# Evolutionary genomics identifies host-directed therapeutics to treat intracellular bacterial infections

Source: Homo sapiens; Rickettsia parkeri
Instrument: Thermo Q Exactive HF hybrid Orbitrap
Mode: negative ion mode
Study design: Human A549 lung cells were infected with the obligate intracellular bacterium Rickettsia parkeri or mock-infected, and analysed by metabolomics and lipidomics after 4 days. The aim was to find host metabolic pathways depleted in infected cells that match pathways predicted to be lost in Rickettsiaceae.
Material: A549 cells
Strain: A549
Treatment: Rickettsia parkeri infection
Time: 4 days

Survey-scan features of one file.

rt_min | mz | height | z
5.86 | 698.1805 | 4.3e5 | -
5.86 | 840.6170 | 3.4e5 | -
5.88 | 816.5587 | 1.3e6 | -
5.88 | 754.5390 | 9.9e5 | 1
5.88 | 1458.0899 | 8.9e5 | -
5.88 | 764.5244 | 8.6e5 | -
5.88 | 808.5889 | 6.0e5 | -
5.88 | 787.5457 | 4.2e5 | -
5.88 | 676.5201 | 3.5e5 | -
5.88 | 804.1629 | 2.9e5 | -
5.88 | 301.7960 | 1.0e6 | -
5.88 | 301.7856 | 9.1e5 | -
5.88 | 679.5524 | 2.9e5 | -
5.89 | 1587.1679 | 5.6e5 | -
5.91 | 1500.0996 | 6.7e5 | 1
5.91 | 554.5155 | 6.0e5 | -
5.91 | 1550.1189 | 5.2e5 | 1
5.91 | 1248.0259 | 1.5e6 | 1
5.91 | 1262.0394 | 9.6e5 | 1
5.91 | 1328.0499 | 8.9e5 | 1
5.91 | 891.5981 | 6.3e5 | 1
5.91 | 1588.1763 | 5.0e5 | 1
5.91 | 848.6206 | 5.0e5 | -
5.92 | 1289.0548 | 4.9e5 | -
5.92 | 1576.1331 | 3.2e5 | -
5.93 | 713.2900 | 1.4e6 | 1
5.93 | 620.5373 | 1.1e6 | 1
5.93 | 1274.0406 | 5.8e5 | -
5.93 | 777.5874 | 5.2e5 | -
5.93 | 1526.1152 | 5.1e5 | 1
5.93 | 686.2709 | 4.5e5 | -
5.93 | 851.5915 | 3.0e5 | -
5.94 | 855.5951 | 1.1e6 | -
5.94 | 894.6248 | 9.8e5 | 1
5.94 | 822.4050 | 2.8e5 | -
5.94 | 601.5070 | 2.7e5 | -
5.94 | 481.4260 | 2.4e5 | -
5.94 | 770.5712 | 1.2e6 | 1
5.94 | 790.5956 | 1.1e6 | 1
5.94 | 696.2998 | 7.0e5 | 1
5.94 | 223.0278 | 3.1e5 | -
5.94 | 845.5626 | 2.8e5 | -
5.94 | 654.5372 | 2.2e5 | -
5.95 | 710.3155 | 1.8e6 | 1
5.95 | 1275.0448 | 4.3e5 | -
5.96 | 814.5985 | 1.6e6 | 1
5.96 | 1534.1202 | 9.8e5 | 1
5.96 | 281.2409 | 2.2e5 | -
5.97 | 1286.0405 | 1.8e6 | 1
5.97 | 1552.1308 | 6.8e5 | 1
5.97 | 1228.0200 | 6.3e5 | 1
5.97 | 880.6091 | 5.3e5 | 1
5.97 | 878.6282 | 3.9e5 | -
5.97 | 1313.0594 | 3.4e5 | -
5.97 | 596.7913 | 2.9e5 | -
5.97 | 749.4925 | 2.3e5 | -
5.97 | 1304.0508 | 1.0e6 | 1
5.97 | 762.5437 | 3.4e5 | -
5.98 | 382.3771 | 3.9e5 | -
5.98 | 407.3893 | 3.0e5 | -
5.98 | 811.5985 | 2.8e5 | -
5.98 | 808.5978 | 2.1e5 | -
5.99 | 597.4745 | 4.1e5 | -
5.99 | 836.4202 | 2.8e5 | 1
6.00 | 566.5158 | 6.0e5 | 1
6.00 | 800.5591 | 5.1e5 | -
6.00 | 1254.0353 | 5.1e5 | 1
6.00 | 572.4323 | 3.5e5 | -
6.00 | 809.5833 | 2.2e5 | -
6.00 | 912.5965 | 2.1e5 | -
6.00 | 381.3738 | 1.6e6 | -
6.00 | 460.3469 | 7.4e5 | -
6.00 | 638.3326 | 4.4e5 | 1
6.00 | 793.5822 | 3.5e5 | -
6.00 | 862.5984 | 3.0e5 | 1
6.00 | 339.3267 | 2.2e5 | -
6.00 | 329.2485 | 1.8e5 | -
6.01 | 876.6132 | 4.4e5 | 1
6.01 | 838.4349 | 3.4e5 | -
6.01 | 824.4196 | 3.3e5 | 1
6.01 | 1561.1362 | 1.9e5 | -
6.02 | 1466.0596 | 2.7e5 | 1
6.02 | 786.6119 | 2.1e5 | -
6.03 | 798.3677 | 9.6e5 | 1
6.03 | 1476.1019 | 5.7e5 | 1
6.03 | 792.5796 | 5.6e5 | -
6.03 | 802.5609 | 4.0e5 | 1
6.03 | 686.5136 | 1.8e6 | 1
6.03 | 812.5823 | 1.5e6 | 1
6.03 | 1502.1156 | 1.3e6 | 1
6.03 | 1512.1294 | 3.3e5 | 1
6.03 | 416.0218 | 2.3e5 | -
6.03 | 763.5482 | 1.8e5 | -
6.04 | 917.6143 | 1.5e6 | 1
6.04 | 1434.0539 | 1.3e6 | 1
6.04 | 784.3519 | 7.7e5 | 1
6.04 | 1442.0589 | 3.6e5 | 1
6.04 | 1530.1386 | 3.3e5 | 1
6.04 | 798.5285 | 3.0e5 | 1
6.04 | 781.3526 | 3.0e5 | -
6.05 | 1528.1311 | 6.4e5 | -
6.05 | 609.4729 | 5.6e5 | -
6.05 | 840.4147 | 1.9e5 | -
6.05 | 703.5519 | 2.8e5 | -
6.06 | 1249.8151 | 2.7e5 | -
6.07 | 622.5425 | 1.7e6 | 1
6.07 | 608.5268 | 1.1e6 | 1
6.07 | 852.6130 | 1.1e6 | -
6.07 | 853.6131 | 9.9e5 | -
6.07 | 1460.0775 | 6.8e5 | 1
6.07 | 605.5274 | 5.9e5 | 1
6.07 | 1529.1347 | 5.3e5 | -
6.07 | 562.5209 | 3.1e5 | -
6.07 | 839.6017 | 3.1e5 | -
6.07 | 383.1746 | 2.0e5 | -
6.08 | 623.4892 | 1.2e6 | 1
6.08 | 1493.0766 | 3.6e5 | -
6.08 | 1552.1313 | 9.6e5 | 1
6.08 | 766.9347 | 4.5e5 | 1
6.08 | 1135.7197 | 3.7e5 | -
6.08 | 702.5450 | 2.4e5 | -
6.08 | 829.5406 | 1.9e5 | -
6.09 | 782.3719 | 1.0e6 | 1
6.09 | 720.3350 | 6.3e5 | 1
6.09 | 768.3589 | 6.0e5 | 1
6.09 | 759.5687 | 4.6e5 | 1
6.09 | 1578.1478 | 3.9e5 | 1
6.09 | 766.9033 | 3.6e5 | -
6.09 | 772.5215 | 3.4e5 | -
6.09 | 760.6278 | 3.0e5 | -
6.09 | 1098.8131 | 2.5e5 | -
6.10 | 1518.0916 | 2.5e5 | 1
6.10 | 1494.0824 | 2.4e5 | -
6.11 | 1492.0737 | 4.7e5 | -
6.11 | 766.1679 | 4.6e5 | 1
6.11 | 519.4058 | 3.2e5 | -
6.11 | 1541.1340 | 3.1e5 | -
6.11 | 283.2557 | 2.0e5 | -
6.11 | 672.4156 | 1.9e5 | -
6.12 | 848.5431 | 3.3e5 | -
6.12 | 1580.1538 | 2.8e5 | -
6.13 | 301.7940 | 8.8e5 | -
6.13 | 1562.1532 | 3.3e5 | 1
6.13 | 1540.1348 | 2.8e5 | -
6.14 | 807.5959 | 2.7e5 | -
6.14 | 742.1699 | 2.0e5 | -
6.14 | 649.5077 | 6.6e5 | -
6.14 | 878.6301 | 5.6e5 | 1
6.14 | 864.6142 | 3.5e5 | -
6.14 | 1538.1455 | 3.4e5 | -
6.14 | 471.3844 | 3.0e5 | -
6.14 | 824.5431 | 2.2e5 | -
6.14 | 944.6337 | 1.9e5 | -
6.15 | 604.4592 | 1.2e6 | 1
6.15 | 1487.1212 | 1.1e6 | -
6.15 | 1461.0910 | 3.4e5 | -
6.15 | 606.4741 | 2.1e5 | -
6.15 | 770.9603 | 1.8e5 | 2
6.16 | 578.5273 | 1.6e6 | 1
6.16 | 535.5208 | 3.6e5 | 1
6.17 | 840.6137 | 1.8e6 | 1
6.17 | 785.5827 | 1.3e6 | 1
6.17 | 811.5987 | 5.5e5 | 1
6.17 | 880.6457 | 4.2e5 | -
6.17 | 529.4625 | 4.0e5 | -
6.17 | 728.5599 | 3.6e5 | 1
6.17 | 1482.9050 | 3.1e5 | 1
6.17 | 598.5171 | 1.2e6 | 1
6.17 | 1462.1227 | 7.5e5 | 1
6.17 | 571.4980 | 2.8e5 | -
6.17 | 872.2626 | 2.4e5 | -
6.17 | 423.2751 | 1.8e5 | -
6.17 | 1546.1695 | 1.8e5 | -
6.18 | 1523.1817 | 3.9e5 | -
6.18 | 943.6285 | 3.3e5 | -
6.18 | 619.5534 | 2.9e5 | -
6.18 | 1508.1636 | 2.3e5 | 1
6.19 | 839.6011 | 6.2e5 | -
6.19 | 704.5601 | 5.8e5 | 1
6.19 | 894.6243 | 3.7e5 | 1
6.19 | 1280.8299 | 3.3e5 | -
6.19 | 812.3830 | 3.1e5 | 1
6.19 | 574.4983 | 3.1e5 | 1
6.19 | 1436.1043 | 2.9e5 | 1
6.19 | 1282.0671 | 2.2e5 | -
6.20 | 712.5300 | 1.0e6 | 1
6.20 | 601.5171 | 9.5e5 | 1
6.20 | 762.5456 | 5.4e5 | 1
6.20 | 652.5148 | 3.7e5 | -
6.20 | 1498.1778 | 3.7e5 | 1
6.20 | 704.5244 | 3.0e5 | -
6.20 | 538.5206 | 1.0e6 | 1
6.20 | 1264.0571 | 6.2e5 | 1
6.20 | 637.4697 | 4.1e5 | -
6.20 | 1548.1909 | 2.9e5 | 1
6.20 | 837.6134 | 2.4e5 | -
6.20 | 1056.8054 | 2.4e5 | -
6.20 | 1518.1069 | 2.2e5 | 1
6.21 | 623.4537 | 3.3e5 | 1
6.21 | 826.4003 | 3.2e5 | 1
